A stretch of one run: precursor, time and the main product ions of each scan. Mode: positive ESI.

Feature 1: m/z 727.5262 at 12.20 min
Dominant (>70%) at m/z 685.4362.
Major (30-70%) at m/z 686.4403.
Minor (10-30%) at m/z 687.4393.
Trace (<10%) at m/z 226.9546, 688.4377, 430.9207, 725.5543, 725.6744, 158.1591, 421.2220, 686.8168, 686.7319.

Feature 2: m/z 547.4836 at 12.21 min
Dominant (>70%) at m/z 545.3676.
Major (30-70%) at m/z 163.1588, 226.9506, 161.0203, 545.3182, 207.0939, 388.8422, 242.8595, 544.5698, 343.1385, 264.0190, 544.5240, 389.6628, 184.8889, 525.0409, 475.4302, 529.4965, 545.5158, 259.0289, 343.2144.
Minor (10-30%) at m/z 481.2824, 545.5513.

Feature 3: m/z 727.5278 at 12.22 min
Dominant (>70%) at m/z 685.4370.
Major (30-70%) at m/z 686.4418.
Trace (<10%) at m/z 687.4464, 226.9464, 688.4599, 242.2892, 430.9101, 216.9238, 385.1894, 667.9828, 699.0063, 686.5541.

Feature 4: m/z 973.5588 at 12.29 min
Dominant (>70%) at m/z 226.9493, 362.9256.
Major (30-70%) at m/z 430.9113, 702.8657.
Minor (10-30%) at m/z 294.9363, 838.8354, 840.8436, 228.9579, 684.2332, 498.8857, 566.8930, 272.3313, 501.2277, 419.2456, 970.5730, 563.1729.
Trace (<10%) at m/z 351.1161, 669.1115, 159.9656, 300.9039, 296.9470, 364.9267, 465.2120, 522.5969, 634.8755, 686.4839, 804.8117, 970.6412.

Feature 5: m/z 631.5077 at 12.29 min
Dominant (>70%) at m/z 226.9516, 362.9267, 430.9131.
Major (30-70%) at m/z 158.9616.
Minor (10-30%) at m/z 498.9033, 294.9423, 629.6237, 629.4721, 628.3682, 500.0699, 629.5719, 585.5361, 253.1502, 627.4095, 214.1603, 553.4437, 295.0023.
Trace (<10%) at m/z 244.9532, 320.2334, 629.3552, 629.4174, 90.9705, 431.9151, 629.4376, 420.8848, 301.0490, 343.1331, 589.3999.

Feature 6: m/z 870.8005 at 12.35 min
Dominant (>70%) at m/z 226.9521.
Major (30-70%) at m/z 430.9158.
Minor (10-30%) at m/z 566.8925, 362.9270, 431.9260, 634.8649, 838.8307, 567.8955, 702.8550, 158.9645, 363.9277, 398.7617, 614.3888, 799.6813, 801.6776, 273.9996, 839.3799, 586.4191, 227.9570, 335.1662, 764.9736, 680.5021.
Trace (<10%) at m/z 389.1591, 564.4533, 347.9431, 500.8992, 551.0972, 288.9431.

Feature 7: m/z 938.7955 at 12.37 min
Dominant (>70%) at m/z 226.9536.
Minor (10-30%) at m/z 362.9284, 634.8739, 430.9138, 498.8989, 702.8778, 799.6951, 770.8555, 934.5544, 935.5394, 159.9721, 499.9054, 592.8291, 732.9929, 876.6990, 158.9663, 592.2578, 556.8296, 325.2058.
Trace (<10%) at m/z 311.3026, 591.2640, 622.2813, 504.2399, 922.9922, 399.2057, 936.9023, 259.9196, 349.0043.

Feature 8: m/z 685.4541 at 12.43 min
Dominant (>70%) at m/z 226.9537, 158.9642.
Major (30-70%) at m/z 263.1245, 362.9241, 198.9550, 182.0496, 150.1290, 418.2075, 165.1239, 566.8854, 600.2339, 671.9155, 465.2089, 683.5165, 200.9474, 430.9165, 550.8535, 622.1521, 197.1178, 480.0871, 284.2194, 364.9167, 352.9049, 497.2706, 498.9062, 682.5264, 344.1406, 683.3855.

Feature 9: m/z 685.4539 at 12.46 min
Dominant (>70%) at m/z 226.9520.
Major (30-70%) at m/z 362.9239, 683.4475, 158.9613.
Minor (10-30%) at m/z 546.4154, 200.9586, 540.9443, 525.1296, 175.1322, 239.0996, 654.8107, 683.6244, 119.0793, 227.1487, 484.9918, 289.2369, 638.2134, 682.6481, 341.2042, 244.0912, 343.1222, 540.8940, 653.2634, 670.1986, 683.5362, 430.9158, 447.0132, 452.9615.

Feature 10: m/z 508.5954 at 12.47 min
Dominant (>70%) at m/z 226.9507, 371.1619.
Major (30-70%) at m/z 437.2328, 438.2498, 256.3026, 492.5021, 233.2145, 256.2641, 439.8052, 464.5084, 230.9225, 464.4119, 226.2527, 352.8935.
Minor (10-30%) at m/z 413.2608, 240.2694, 463.3810, 206.8925, 373.1744, 210.2004, 255.8680, 469.3205, 506.5248, 372.1603.

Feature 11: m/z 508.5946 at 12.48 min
Dominant (>70%) at m/z 371.1935, 505.4294, 371.1562, 506.5621, 506.9161.
Major (30-70%) at m/z 201.1506, 158.9630, 440.1644, 159.0358, 226.9539, 311.0024, 256.3149, 264.1408, 451.7850, 437.2341, 472.2570, 396.7487, 284.3334, 331.9598, 235.0631, 272.8014, 471.7987, 372.1757, 254.2852, 276.9389, 356.2439, 490.8695, 456.8413.

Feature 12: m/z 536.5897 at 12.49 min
Dominant (>70%) at m/z 284.2953, 336.8109, 311.1814, 533.3607, 257.2644, 287.7970, 533.8904, 472.7978, 336.9287.
Major (30-70%) at m/z 129.9857, 240.2571, 282.2834, 224.8779, 329.2536, 329.1701, 397.2285, 504.3027, 534.3366, 264.1861, 264.2734, 267.0533, 181.9583, 201.1365, 284.3267, 382.2639, 533.5732, 381.7038, 493.4129.

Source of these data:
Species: Cyanobacteria
MS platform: maXis
Preparation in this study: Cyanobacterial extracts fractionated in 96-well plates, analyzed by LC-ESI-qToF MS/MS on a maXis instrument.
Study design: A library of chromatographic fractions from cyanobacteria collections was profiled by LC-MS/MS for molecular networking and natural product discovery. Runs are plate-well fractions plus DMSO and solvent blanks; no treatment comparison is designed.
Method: LC-ESI-qToF MS/MS, maXis
Dataset: Cyanobacteria
